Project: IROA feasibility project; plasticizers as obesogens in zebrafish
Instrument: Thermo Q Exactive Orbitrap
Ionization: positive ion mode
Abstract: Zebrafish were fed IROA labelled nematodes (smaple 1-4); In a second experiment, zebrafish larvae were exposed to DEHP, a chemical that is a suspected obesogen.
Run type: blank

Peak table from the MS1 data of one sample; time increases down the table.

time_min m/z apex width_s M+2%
10.99 366.283 9.5e4 4 -
10.99 90.549 6.9e4 8 -
10.99 90.507 6.8e4 4 -
11.00 349.257 5.3e4 5 -
11.00 82.519 2.4e4 19 -
11.00 213.148 4.9e4 3 -
11.00 235.130 2.3e4 3 -
11.01 231.158 8.4e4 2 -
11.01 371.239 6.4e4 5 -
11.01 176.083 3.6e4 2 -
11.01 221.073 3.3e4 3 -
11.01 253.105 3.1e4 2 -
11.01 194.125 1.8e4 2 -
11.01 388.277 1.7e4 3 -
11.01 327.141 7.4e4 2 -
11.01 166.112 5.9e4 5 -
11.02 111.080 2.0e4 23 -
11.02 157.084 1.8e4 8 -
11.02 83.517 6.6e4 3 -
11.03 91.524 8.3e4 50 -
11.03 73.532 6.4e4 3 -
11.03 200.073 3.6e4 3 -
11.04 112.520 3.4e4 43 -
11.05 83.517 6.9e4 2 -
11.05 340.230 2.0e4 2 -
11.05 290.268 2.0e4 2 -
11.05 81.501 1.9e4 2 -
11.06 90.506 5.9e4 2 -
11.06 341.157 3.4e4 3 -
11.06 239.127 9.3e4 3 -
11.06 163.075 5.6e4 3 -
11.07 163.038 5.8e4 2 -
11.07 195.065 3.0e4 2 -
11.07 153.091 2.1e4 4 -
11.07 83.517 6.8e4 1 -
11.08 277.215 2.2e4 2 -
11.08 369.193 2.0e4 2 -
11.08 343.114 1.8e4 3 -
11.08 348.275 6.5e4 2 -
11.08 90.507 6.0e4 3 -
11.08 284.961 4.9e4 2 -
11.08 286.958 4.2e4 2 -
11.08 385.183 3.5e4 2 -
11.08 211.133 2.6e4 3 -
11.08 213.600 2.2e4 1 -
11.08 322.186 2.0e4 2 -
11.08 185.100 2.0e4 2 -
11.09 327.141 1.1e5 3 -
11.09 222.119 7.6e4 4 -
11.09 197.625 2.2e4 2 -
11.09 113.096 2.0e4 3 -
11.09 544.346 2.6e4 3 -
11.10 89.507 1.3e5 3 -
11.10 387.274 6.8e4 4 -
11.10 73.532 6.8e4 4 -
11.10 192.138 1.1e5 3 -
11.11 116.015 2.0e4 3 -
11.11 213.185 4.2e4 3 -
11.11 343.187 3.0e4 2 -
11.11 599.436 2.9e4 4 -
11.11 365.169 2.7e4 2 -
11.12 181.159 3.5e4 2 -
11.12 253.143 2.7e4 2 -
11.12 621.417 2.3e4 4 -
11.12 88.509 1.8e4 1 -
11.12 181.086 8.7e4 4 -
11.12 199.169 8.2e4 2 -
11.12 616.460 8.0e4 4 -
11.12 83.517 7.0e4 4 -
11.12 90.507 6.1e4 4 -
11.12 193.158 2.2e4 3 -
11.13 99.014 5.6e4 40 -
11.13 207.136 2.2e4 5 -
11.13 262.237 1.6e4 2 -
11.14 73.532 5.3e4 1 -
11.15 151.075 2.7e4 3 -
11.16 169.533 8.1e4 3 -
11.16 182.039 2.9e4 3 -
11.16 385.183 2.6e4 3 -
11.17 160.527 1.0e5 3 -
11.17 224.063 8.1e4 3 -
11.17 263.055 5.6e4 2 -
11.17 225.059 5.3e4 3 -
11.17 89.008 1.7e4 10 -
11.17 325.026 3.2e4 2 -
11.17 277.176 3.1e4 3 -
11.17 233.151 2.7e4 2 -
11.18 175.090 1.8e4 8 -
11.18 171.138 8.5e4 4 -
11.18 157.122 6.6e4 8 -
11.19 90.507 5.8e4 2 -
11.19 73.532 6.5e4 1 -
11.21 90.550 5.0e4 8 -
11.21 341.157 3.6e4 4 -
11.21 213.148 2.2e4 5 -
11.23 155.106 1.3e5 4 -
11.23 216.231 4.0e4 2 -
11.26 83.517 6.2e4 3 -
11.26 102.062 7.0e4 4 -
11.27 81.502 1.7e4 8 -
11.27 168.085 7.1e4 3 -
11.27 183.138 3.8e4 12 -
11.27 137.132 2.1e4 5 -
11.27 81.014 2.0e4 12 -
11.27 99.504 1.7e4 9 -
11.27 129.091 1.6e4 13 -
11.28 89.507 1.3e5 10 -
11.28 155.143 3.7e4 5 -
11.28 83.038 3.1e4 2 -
11.28 211.132 2.2e4 4 -
11.29 73.532 5.5e4 2 -
11.29 195.174 3.8e4 3 -
11.29 285.130 1.9e4 3 -
11.30 83.517 5.7e4 1 -
11.30 244.226 4.2e4 2 -
11.31 201.112 5.8e4 4 -
11.31 103.507 2.2e4 5 -
11.31 100.011 2.1e4 2 -
11.32 81.540 1.8e4 12 -
11.32 99.558 1.7e4 9 -
11.33 90.507 6.0e4 8 -
11.33 229.199 1.1e5 15 -
11.33 83.517 6.4e4 4 -
11.33 91.505 3.1e4 13 -
11.34 252.183 1.7e4 11 -
11.34 73.532 5.9e4 4 -
11.34 174.601 1.7e4 9 -
11.35 102.062 6.5e4 2 -
11.35 90.550 4.3e4 2 -
11.35 100.011 2.1e4 5 -
11.36 266.152 1.0e5 15 -
11.36 169.122 7.6e4 3 -
11.36 268.187 6.7e4 13 -
11.37 89.507 1.2e5 2 -
11.37 102.509 3.3e4 48 -
11.37 187.133 1.9e4 3 -
11.37 172.169 1.9e4 4 -
11.38 281.172 1.9e4 5 -
11.38 273.253 2.0e4 13 -
11.38 133.101 1.7e4 4 -
11.38 186.185 1.8e4 5 -
11.38 153.091 1.7e4 8 -
11.39 195.138 3.4e4 3 -
11.39 313.236 2.4e4 6 -
11.39 205.614 1.7e4 3 -
11.40 88.023 1.3e5 2 -
11.40 81.014 2.0e4 6 -
11.40 90.507 6.4e4 4 -
11.40 142.580 3.4e4 2 -
11.41 205.179 9.6e4 2 8
11.41 331.248 6.2e4 3 -
11.41 73.532 5.5e4 1 -
11.41 163.093 4.1e4 2 -
11.41 295.226 1.7e4 4 -
11.42 267.156 2.1e4 13 -
11.42 181.122 5.7e4 3 -
11.42 211.169 2.9e4 21 -
11.43 73.532 5.6e4 2 -
11.43 223.096 2.2e4 2 -
11.45 89.507 1.3e5 10 -
11.45 299.185 2.7e4 2 -
11.45 317.196 5.0e4 2 -
11.45 674.507 4.2e4 5 -
11.45 115.112 3.0e4 7 -
11.45 114.017 4.6e4 201 -
11.46 70.514 3.1e4 31 -
11.46 83.038 2.7e4 2 -
11.47 83.517 5.1e4 3 -
11.47 102.008 6.9e4 3 -
11.47 675.504 1.8e4 4 -
11.48 210.905 1.8e4 13 -
11.49 429.282 6.8e4 5 -
11.49 90.507 6.1e4 7 -
11.49 73.532 5.5e4 4 -
11.49 407.300 5.3e4 5 -
11.50 83.517 4.8e4 2 -
11.50 317.048 3.2e4 3 -
11.50 342.101 3.0e4 2 -
11.50 220.563 2.2e4 3 -
11.50 337.146 1.7e4 2 -
11.51 100.011 1.7e4 4 -
11.51 90.548 5.1e4 26 -
11.51 99.557 1.7e4 13 -
11.52 299.183 2.5e4 2 -
11.53 245.174 8.8e4 2 -
11.53 255.156 4.7e4 2 -
11.53 227.164 4.0e4 3 -
11.53 251.126 2.4e4 3 -
11.53 183.091 2.1e4 2 -
11.54 195.137 6.4e4 3 -
11.54 91.505 2.6e4 6 -
11.54 149.133 1.7e4 3 -
11.54 88.023 1.3e5 5 -
11.54 213.148 4.4e4 3 -
11.54 83.037 4.1e4 31 -
11.54 167.078 2.0e4 2 -
11.55 102.006 6.9e4 12 -
11.55 73.532 5.6e4 2 -
11.55 172.169 3.2e4 3 -
11.55 230.247 4.3e4 3 -
